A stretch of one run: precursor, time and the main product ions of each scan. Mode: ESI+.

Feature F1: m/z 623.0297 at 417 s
623.026:85 571.801:24 558.022:49 542.780:26 541.019:24 540.001:100 507.343:27 486.991:26 477.990:61 475.996:38 466.210:24 456.972:25 455.981:26 427.892:28 416.327:30 415.976:24 413.980:28 410.100:24 407.191:29 395.974:23 351.956:24 341.306:24 322.268:30 302.961:24 293.208:26 287.949:24 283.020:27 238.156:23 233.072:25 217.160:25 193.012:24 177.117:23 166.134:24 134.090:32 126.010:23 97.102:27

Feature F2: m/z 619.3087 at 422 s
619.302:100 617.227:30 603.350:20 577.042:16 558.015:32 541.008:27 540.003:61 495.004:19 477.985:69 475.986:33 468.200:17 415.972:24 413.970:18 399.017:19 398.970:18 394.058:19 393.966:42 368.727:19 353.946:20 352.952:18 351.963:21 331.953:17 330.181:16 323.143:18 322.261:17 319.224:22 306.943:17 299.116:17 293.157:20 291.950:19 259.168:23 236.138:27 222.059:26 213.770:22 140.144:16 82.947:19

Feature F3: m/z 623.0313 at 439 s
623.028:70 621.413:20 602.017:20 598.618:18 570.818:22 563.669:25 560.012:23 558.044:22 557.325:18 541.003:20 540.002:100 479.245:23 478.986:19 477.988:32 475.995:19 455.993:18 415.961:17 413.965:24 413.306:19 401.172:19 358.809:19 354.028:19 351.952:18 344.302:18 329.962:19 310.936:20 290.935:45 254.923:17 245.949:20 242.294:17 235.165:18 227.996:26 224.012:19 219.107:22 195.099:20 122.994:23

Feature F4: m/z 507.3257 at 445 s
507.327:100 505.328:9 461.252:13 449.368:9 437.240:13 400.126:12 378.725:8 377.164:9 365.945:8 364.870:10 347.309:13 342.322:12 331.237:10 321.145:10 303.906:11 301.144:11 299.934:10 292.089:15 283.246:9 280.176:11 259.053:8 242.012:7 231.760:12 228.134:12 197.100:13 163.066:11 162.045:10 155.018:11 151.963:10 142.939:11 131.103:9 125.110:8 125.079:8 112.050:11 79.055:13 56.944:8

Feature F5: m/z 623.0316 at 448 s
623.034:52 621.429:19 619.392:33 595.558:28 574.352:21 558.015:63 541.009:19 540.095:18 540.003:100 539.687:24 538.053:22 482.397:19 479.028:19 477.986:25 475.996:20 435.227:19 419.175:22 415.962:37 386.186:18 352.941:23 351.961:18 336.255:20 331.990:20 331.943:19 327.230:17 311.956:23 311.147:20 282.868:20 253.076:18 251.955:22 226.974:22 186.962:20 166.981:26 123.122:27 123.044:23 51.934:20

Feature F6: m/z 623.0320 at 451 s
623.024:100 621.274:20 606.141:21 602.002:19 591.340:19 565.230:21 564.297:23 558.011:37 540.005:58 523.104:19 501.268:19 478.971:19 476.985:27 475.992:21 457.976:23 451.254:23 444.741:26 416.007:24 414.957:24 373.963:23 369.158:24 352.948:19 351.954:24 333.943:23 331.248:26 323.258:21 300.999:22 296.937:22 288.996:19 267.955:19 248.985:19 238.849:20 190.948:21 125.992:25 124.036:19 123.055:31

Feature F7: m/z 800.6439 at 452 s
800.654:10 797.544:9 740.414:8 731.957:10 719.992:8 689.868:8 689.639:8 687.630:12 677.053:10 664.814:8 614.485:7 605.574:12 586.223:11 542.498:12 504.290:10 484.241:7 480.168:15 454.342:9 420.780:10 380.313:8 376.914:7 341.198:11 333.179:8 323.136:11 302.166:11 290.230:15 287.969:8 267.272:9 264.284:8 244.883:10 195.016:11 194.198:9 185.069:14 184.074:100 168.070:12 87.045:11

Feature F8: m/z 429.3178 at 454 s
429.319:100 413.974:12 412.305:5 410.297:10 364.312:11 357.226:10 339.127:10 337.193:12 326.341:13 325.322:11 324.326:20 321.951:10 317.281:10 311.298:7 309.278:10 293.147:8 283.956:8 266.928:13 248.174:9 218.084:8 210.092:12 185.115:11 174.040:6 168.084:12 156.096:11 153.145:17 145.072:8 137.062:10 109.100:15 98.982:18 96.077:14 85.103:9

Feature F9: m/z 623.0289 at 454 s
623.028:100 620.521:18 620.192:28 582.835:23 561.048:19 558.026:33 543.021:28 540.070:25 540.005:47 478.995:23 475.998:30 475.211:19 455.987:31 415.970:18 413.978:29 394.989:24 391.977:20 352.941:22 351.225:23 324.288:22 323.258:38 321.243:23 319.225:25 299.164:23 269.934:20 254.812:20 248.979:19 242.278:23 217.143:21 206.972:20 198.109:21 184.087:23 175.146:19 154.975:19 144.066:52 81.073:21

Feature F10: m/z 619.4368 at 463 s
619.437:59 559.289:33 558.021:48 540.005:100 496.008:36 457.977:47 416.952:48 413.307:34 393.995:34 377.161:37 373.963:38 367.301:33 357.042:49 351.985:32 330.192:31 321.270:37 321.236:50 319.225:34 307.811:31 301.010:49 290.935:70 288.935:33 269.941:32 246.763:45 244.284:39 222.110:38 201.137:58 198.857:37 172.996:35 162.098:44 141.101:53 133.082:49 123.997:37 118.969:40 118.092:50 95.086:48

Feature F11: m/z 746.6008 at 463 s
729.513:8 686.432:11 622.032:7 607.400:8 606.551:15 605.553:11 604.591:12 604.536:9 603.557:9 603.524:17 575.522:15 548.347:7 547.339:17 459.283:11 404.216:7 383.308:8 366.893:9 358.237:8 339.285:9 317.065:10 314.275:9 308.280:11 267.185:10 264.272:9 222.154:9 195.124:7 185.081:7 184.073:100 177.117:11 151.981:9 145.103:7 133.086:10 128.157:7 124.999:10 123.117:8 109.098:10

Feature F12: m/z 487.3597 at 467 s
487.361:100 473.151:12 472.290:10 386.326:7 373.160:8 370.324:12 343.217:7 315.199:12 297.218:6 292.837:9 282.888:15 242.287:13 240.169:13 193.163:11 177.001:9 156.071:12 149.074:14 142.949:9

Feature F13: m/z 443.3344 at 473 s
443.330:100 441.411:10 440.409:8 439.917:5 428.181:6 424.319:8 400.241:12 400.182:7 399.292:10 396.211:11 366.341:9 345.216:5 340.321:15 337.229:9 335.258:8 329.716:6 323.297:8 284.268:8 283.267:19 276.939:6 259.165:12 249.136:7 239.197:5 222.148:7 211.096:12 195.138:6 179.008:18 149.013:8 120.083:11 113.066:13 103.096:10 98.986:8

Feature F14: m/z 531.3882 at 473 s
531.383:100 529.182:7 528.053:9 514.357:9 497.293:14 495.296:7 482.680:9 452.040:11 441.022:6 417.281:7 394.200:11 385.155:15 384.161:8 372.239:11 371.178:13 364.275:9 341.330:7 325.323:6 302.159:8 275.175:11 224.114:8 205.006:9 164.930:9 153.093:11 146.101:12 101.057:9 99.081:8

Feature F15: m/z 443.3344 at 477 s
443.334:100 433.822:6 409.223:9 387.282:7 370.316:8 341.326:8 323.308:8 315.298:7 312.783:10 299.126:9 293.147:5 284.271:11 283.268:13 263.242:5 261.134:7 257.134:9 256.710:12 245.064:6 220.926:11 213.009:8 169.016:5 165.088:11 149.134:6 146.027:12 123.115:18 119.086:12 111.989:7 98.982:6 97.100:8 89.050:13 79.055:5

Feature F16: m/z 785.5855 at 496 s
785.578:8 782.556:7 781.659:4 726.565:12 693.156:4 666.480:7 647.517:4 643.528:4 600.584:4 599.513:6 598.490:8 583.214:4 575.501:5 542.493:6 524.350:4 498.273:5 492.279:5 387.296:5 351.940:4 350.313:6 339.295:6 337.065:4 314.282:4 220.876:5 215.071:4 186.106:4 185.081:9 184.074:100 182.985:4 178.211:5 170.119:4 166.060:4 165.111:4 157.118:5 125.006:4 104.121:7

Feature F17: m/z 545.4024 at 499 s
545.404:100 497.279:8 486.312:10 484.494:13 432.283:9 401.885:9 392.949:10 377.188:10 313.120:9 297.248:5 288.320:12 265.278:9 248.058:7 247.060:7 246.164:7 238.073:8 215.129:7 211.076:11 189.126:8 168.066:5 144.063:8 103.041:12

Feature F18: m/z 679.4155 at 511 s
679.417:100 677.406:5 676.619:5 658.550:4 615.454:5 552.002:5 551.330:6 538.501:6 536.512:5 526.282:4 519.264:5 518.485:5 517.395:4 504.701:5 495.964:5 495.256:4 482.235:5 449.267:5 432.746:5 378.033:5 353.265:4 351.277:4 319.143:5 268.131:6 264.269:5 260.097:5 243.210:6 242.284:6 211.203:5 185.142:7 184.105:6 184.071:14 151.149:7 138.149:7 138.128:5 125.008:5

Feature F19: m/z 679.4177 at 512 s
679.417:100 677.401:14 663.334:7 631.407:6 607.397:7 599.620:8 537.504:9 535.442:9 528.307:7 506.332:6 490.234:6 473.297:7 472.236:6 425.265:6 416.176:6 413.290:6 407.279:7 376.346:6 354.945:6 350.272:5 349.391:6 349.277:6 326.297:6 324.207:10 324.180:8 323.184:14 293.256:6 293.181:6 256.162:7 229.075:7 195.849:6 195.010:6 185.077:7 184.075:47 168.069:7 162.085:6

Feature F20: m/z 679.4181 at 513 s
679.418:75 677.381:13 675.555:11 665.240:10 619.324:9 609.307:10 607.403:20 597.112:11 576.002:9 551.321:9 425.271:10 416.169:14 400.182:16 379.283:11 353.264:14 353.217:11 349.287:10 343.199:15 321.256:12 310.203:10 304.136:8 282.287:13 264.273:11 264.088:11 263.232:13 247.135:9 190.783:10 186.077:10 185.091:11 184.076:100 165.091:9 162.050:8 153.051:10 140.175:11 138.130:11 125.006:13

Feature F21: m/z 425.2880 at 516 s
425.287:100 423.422:10 393.142:24 384.808:19 370.224:10 350.688:11 348.280:12 326.315:22 315.121:7 312.357:7 312.301:13 311.294:13 282.276:17 215.117:11 203.120:20 196.830:23 184.072:20 182.155:13 182.034:22 154.034:18 147.119:14 136.066:16 123.104:19 102.091:15 99.045:16 84.081:13

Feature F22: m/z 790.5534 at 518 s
788.659:10 788.613:11 787.618:6 777.651:5 748.489:6 746.478:5 726.556:6 690.618:5 649.517:8 633.501:7 607.551:5 606.550:20 606.464:5 605.613:6 605.552:16 522.849:5 495.403:6 423.242:5 353.275:5 342.311:5 339.284:5 265.248:6 249.107:6 225.882:6 203.123:6 197.042:6 186.079:5 185.075:11 184.074:100 182.815:6 171.170:5 164.014:6 134.047:6 111.117:5 109.104:9 98.986:5

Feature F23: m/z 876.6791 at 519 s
873.143:10 870.584:8 822.618:7 817.631:10 806.551:8 796.523:8 770.997:8 763.712:8 758.568:9 698.562:7 695.592:7 690.643:7 689.649:20 638.324:9 631.447:7 621.432:8 617.507:8 603.526:7 575.527:9 569.228:9 493.978:7 451.296:7 390.310:8 372.732:11 366.139:14 350.138:7 333.349:9 204.092:10 203.032:8 185.074:30 184.075:100 168.066:11 162.055:12 160.014:9 125.990:10 109.102:10

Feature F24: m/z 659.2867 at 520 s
659.286:100 657.546:7 639.781:8 639.314:12 638.289:7 618.611:9 618.369:8 584.261:8 582.283:7 582.245:7 537.398:6 526.724:7 521.454:9 495.322:8 485.111:8 479.332:10 392.189:13 385.323:8 384.438:9 379.279:9 365.189:12 358.030:8 309.235:7 257.086:7 255.120:7 242.284:9 232.984:12 227.045:6 225.219:10 184.067:10 175.128:7 175.102:8 133.084:11 131.006:8 122.956:10 111.002:7

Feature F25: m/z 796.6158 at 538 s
796.620:20 794.598:5 794.481:7 793.494:8 790.493:4 739.547:6 738.539:7 737.546:30 736.533:6 735.533:9 654.551:4 613.551:8 605.569:4 592.571:6 591.571:11 589.553:9 589.452:5 545.186:4 487.277:5 479.302:4 363.323:4 282.273:5 268.186:4 266.172:6 250.181:5 237.264:4 222.184:4 195.009:4 185.076:6 184.075:100 166.062:5 147.988:4 146.982:7 121.120:4 110.108:5 109.102:5

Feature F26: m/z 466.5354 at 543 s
466.532:100 464.439:8 424.445:9 355.320:9 336.179:12 302.809:11 270.316:13 267.103:10 244.004:12 239.095:10 238.988:9 233.100:8 231.927:11 231.155:8 226.884:9 216.005:8 214.253:13 212.200:8 200.064:17 199.050:15 198.989:11 185.039:9 184.135:14 184.075:14 177.109:8 172.001:11 171.085:12 165.049:11 149.020:9 140.960:14 138.095:10 121.066:9 118.088:12 98.990:11 96.055:12 93.071:10

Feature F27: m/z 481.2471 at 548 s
481.248:100 479.032:10 478.357:9 465.536:7 446.260:8 427.181:8 426.197:14 425.190:9 404.200:8 349.146:7 333.211:8 311.297:7 310.144:7 301.258:7 293.089:10 291.118:9 284.224:6 276.081:8 275.075:16 275.040:9 265.252:7 261.085:8 235.049:15 226.258:8 215.929:7 215.045:8 211.998:8 209.110:7 199.056:7 196.869:8 195.096:6 184.893:9 136.121:7 121.063:6 116.057:8 89.061:6

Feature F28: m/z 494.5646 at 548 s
494.566:100 492.565:6 492.406:5 453.186:6 432.390:6 432.361:8 417.333:6 402.798:6 398.382:5 382.095:7 380.395:6 355.289:8 351.176:6 335.224:6 332.225:5 316.913:7 310.316:7 284.187:8 282.146:8 270.315:6 270.277:7 263.200:6 256.264:9 250.119:6 244.082:5 243.256:7 242.287:9 221.127:6 197.134:8 184.073:6 162.128:8 149.134:11 143.978:8 134.063:9 110.105:9 95.089:7

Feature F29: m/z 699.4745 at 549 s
699.475:19 695.969:6 655.442:7 639.464:6 603.398:8 553.212:7 497.275:6 488.317:6 450.781:8 407.311:6 387.241:6 370.358:8 366.136:7 339.290:17 337.268:9 333.149:5 313.222:6 306.817:6 292.211:6 288.685:10 273.177:7 255.152:5 243.278:5 242.283:9 233.177:11 185.081:6 184.074:100 179.146:6 177.114:5 175.133:9 173.912:6 135.119:7 122.952:6 117.093:12 104.109:6 101.069:7

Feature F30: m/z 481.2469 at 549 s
481.247:100 479.319:8 478.879:6 478.301:6 440.292:8 435.272:6 425.186:25 405.232:9 405.205:7 400.786:8 368.128:8 363.046:7 361.329:8 349.142:10 337.025:5 335.334:6 316.107:7 275.080:13 271.193:6 270.277:9 266.188:6 260.200:7 256.261:7 254.287:12 245.749:5 235.048:16 213.122:7 193.086:9 189.088:6 189.006:10 184.073:8 159.125:10 149.129:9 142.031:7 116.075:6 104.991:10

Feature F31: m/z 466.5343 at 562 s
466.536:100 464.530:5 464.384:5 464.302:3 461.343:4 447.369:7 431.696:4 396.274:5 390.121:6 369.338:5 337.357:5 312.333:4 311.290:3 299.212:4 296.283:7 284.147:5 274.140:7 260.995:7 252.160:6 227.180:8 216.262:6 213.111:7 204.110:5 198.876:6 193.050:6 185.892:5 184.070:5 179.069:4 168.136:5 163.064:4 160.085:5 150.978:8 132.116:6 109.067:7 98.974:9 98.066:9

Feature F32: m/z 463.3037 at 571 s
456.246:29 422.376:44 407.219:59 371.216:38 368.360:54 352.190:50 344.024:28 342.212:40 299.274:67 298.284:48 296.721:62 277.140:68 271.255:23 270.244:100 252.040:38 243.210:41 242.302:23 242.279:52 242.210:48 242.067:46 241.962:39 214.975:28 184.888:31 176.068:57 141.059:66 109.071:60 90.979:56 71.088:75

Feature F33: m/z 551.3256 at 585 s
551.325:100 549.502:5 548.612:4 547.984:6 546.717:4 521.259:5 519.355:4 512.699:6 494.552:6 475.800:4 451.296:4 411.373:5 402.296:4 342.278:4 332.131:5 300.179:4 299.308:7 298.336:4 282.281:7 265.270:8 265.064:4 264.271:11 261.182:5 252.270:5 236.123:4 234.117:6 213.166:5 171.116:4 142.944:4 133.100:5 132.107:4 123.113:5 110.068:5 101.974:7 95.089:5 93.069:5

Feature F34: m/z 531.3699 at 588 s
529.489:8 476.412:8 473.309:19 471.392:8 457.282:11 418.253:12 417.255:39 417.216:9 415.273:10 403.213:8 401.221:12 383.012:7 368.784:8 362.192:47 361.193:100 341.958:7 323.175:8 309.137:8 307.127:8 306.134:7 305.130:41 305.095:18 277.130:7 273.259:7 249.060:10 232.799:9 230.892:7 210.118:7 207.103:7 186.891:9 183.194:7 147.114:9 140.962:8 136.066:9 132.104:8 112.087:8

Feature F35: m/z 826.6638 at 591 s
823.665:5 822.875:4 822.601:5 811.671:4 307.981:4 305.979:12 264.267:5 192.012:4 185.077:19 184.074:100 163.856:5 140.161:5

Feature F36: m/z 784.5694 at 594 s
782.565:16 781.554:12 780.534:10 780.464:7 766.654:8 741.496:7 728.530:7 725.552:15 663.453:7 641.578:8 603.389:7 601.509:7 527.276:7 446.323:7 392.323:8 342.709:7 311.208:8 302.207:9 292.224:8 291.220:10 273.187:15 256.156:7 236.887:7 233.174:13 224.170:8 215.145:15 213.172:7 186.147:7 186.124:25 184.074:100 176.150:8 175.136:11 157.125:8 146.118:9 125.081:7 117.093:16

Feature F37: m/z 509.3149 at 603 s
509.315:100 506.511:26 457.283:34 433.358:21 418.382:25 401.260:19 350.030:21 345.204:23 324.094:26 316.789:21 307.187:23 299.305:20 289.094:19 285.294:20 282.277:38 278.187:20 271.271:19 270.313:23 270.244:22 269.095:30 259.235:27 256.261:33 255.285:32 255.231:25 255.118:23 254.248:23 227.114:21 226.258:30 225.040:21 212.229:19 209.076:24 193.116:25 172.865:25 123.042:21 109.100:33 104.863:33

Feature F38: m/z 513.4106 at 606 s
513.410:100 511.498:11 511.402:10 510.579:10 510.410:8 506.054:9 469.300:8 451.245:13 412.898:7 401.224:9 398.263:12 397.355:8 354.817:10 336.809:8 307.117:10 302.290:10 300.961:8 284.267:20 281.249:11 274.275:11 264.310:9 264.268:7 258.142:8 256.267:12 254.285:8 227.252:9 215.109:12 212.142:8 173.040:10 149.134:12 135.084:12 125.097:12 109.109:12 109.067:9 101.055:12 84.092:13

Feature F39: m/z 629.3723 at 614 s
629.372:100 627.691:6 627.593:8 627.552:8 626.890:8 626.163:8 620.778:6 611.689:7 562.325:6 558.513:7 549.399:6 547.491:10 544.476:7 512.294:7 506.685:7 505.424:9 489.429:6 478.740:5 476.308:6 445.177:5 444.972:5 441.306:6 418.264:9 387.096:7 355.256:6 355.069:7 299.315:8 268.294:8 263.239:5 217.172:8 205.197:7 195.113:11 190.904:10 168.100:8 157.126:10 87.046:7

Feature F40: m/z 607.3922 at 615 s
605.510:15 605.402:100 604.410:27 552.324:33 551.332:39 545.382:19 496.266:26 496.030:17 495.265:69 495.057:14 494.393:15 494.264:15 493.277:38 449.883:15 440.213:14 439.202:28 425.425:14 414.285:15 383.137:16 377.191:21 341.922:13 310.309:15 300.310:15 299.305:14 279.156:15 271.108:15 235.134:15 233.078:13 226.079:15 225.078:42 221.121:13 196.994:15 180.095:15 162.065:15 161.057:14 89.050:14

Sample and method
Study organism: Homo sapiens
Acquired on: maXis
Preparation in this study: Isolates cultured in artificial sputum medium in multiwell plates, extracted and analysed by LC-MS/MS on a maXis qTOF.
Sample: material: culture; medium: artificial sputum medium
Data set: CF Strains ASM Media
Accession: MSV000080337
